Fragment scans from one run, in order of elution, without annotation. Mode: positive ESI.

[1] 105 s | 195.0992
189.020, 8
151.031, 47
149.016, 9
144.057, 38
143.072, 15
135.044, 22
125.016, 17
119.073, 6
116.062, 100
115.054, 88
108.052, 6
107.049, 30
91.054, 9
89.038, 6

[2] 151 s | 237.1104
237.110, 46
223.094, 33
217.104, 55
211.094, 27
209.079, 79
197.078, 26
195.099, 49
193.083, 27
181.084, 100
173.079, 49
169.086, 42
150.014, 32
141.958, 30
132.003, 30

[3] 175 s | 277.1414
216.158, 15
213.112, 20
204.044, 44
198.148, 6
186.034, 37
157.012, 4
156.011, 49
125.087, 4
124.087, 100
123.082, 7
122.072, 11
108.044, 59
107.060, 5
92.050, 25

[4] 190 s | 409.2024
409.199, 80
407.238, 7
407.203, 9
392.194, 17
391.193, 100
361.197, 5
360.197, 11
359.246, 5
316.143, 5
291.153, 5
281.113, 6
237.114, 6
235.106, 13
233.095, 7

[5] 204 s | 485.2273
424.229, 29
423.228, 100
363.206, 17
350.198, 22
317.183, 13
316.178, 12
298.144, 9
296.162, 18
295.156, 24
294.146, 12
258.012, 8
182.119, 18
181.109, 14
180.102, 27

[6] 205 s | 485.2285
424.233, 35
423.227, 100
408.205, 14
363.208, 20
350.200, 16
317.186, 15
316.177, 14
298.143, 11
296.162, 12
295.156, 37
294.148, 20
182.118, 17
181.109, 27
180.102, 58

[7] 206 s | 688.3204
476.217, 16
458.198, 23
440.190, 14
430.200, 19
412.192, 32
394.193, 9
382.179, 16
366.200, 26
345.113, 16
330.188, 13
327.100, 11
297.085, 10
281.118, 31
213.124, 100

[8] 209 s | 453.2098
453.214, 13
451.215, 100
394.215, 5
393.210, 26

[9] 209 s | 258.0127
258.011, 100
256.015, 80
220.040, 6
212.980, 7
211.983, 8
210.982, 13
186.980, 7
173.986, 7
166.030, 9
160.972, 8
158.974, 8
156.961, 7
151.021, 8
123.081, 7

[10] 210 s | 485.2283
467.218, 11
424.232, 30
423.228, 100
408.204, 17
363.207, 25
350.197, 18
317.186, 11
316.179, 11
296.161, 14
295.157, 37
294.149, 24
244.133, 14
181.109, 14
180.102, 29

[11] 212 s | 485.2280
467.215, 13
424.232, 38
423.227, 100
408.206, 20
363.206, 21
350.199, 16
317.186, 14
316.177, 11
296.161, 15
295.156, 34
294.151, 17
182.117, 13
181.109, 13
180.103, 35

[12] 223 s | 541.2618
541.265, 26
539.267, 100
482.267, 4
481.262, 11
295.111, 2
283.149, 2
281.138, 3
213.123, 3

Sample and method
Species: Homo sapiens
MS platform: maXis
Extract: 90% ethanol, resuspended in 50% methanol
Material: feces (swab extract)
Method: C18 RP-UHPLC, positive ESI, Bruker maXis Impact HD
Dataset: feeding study
Tags: human, fecal, swab wash test
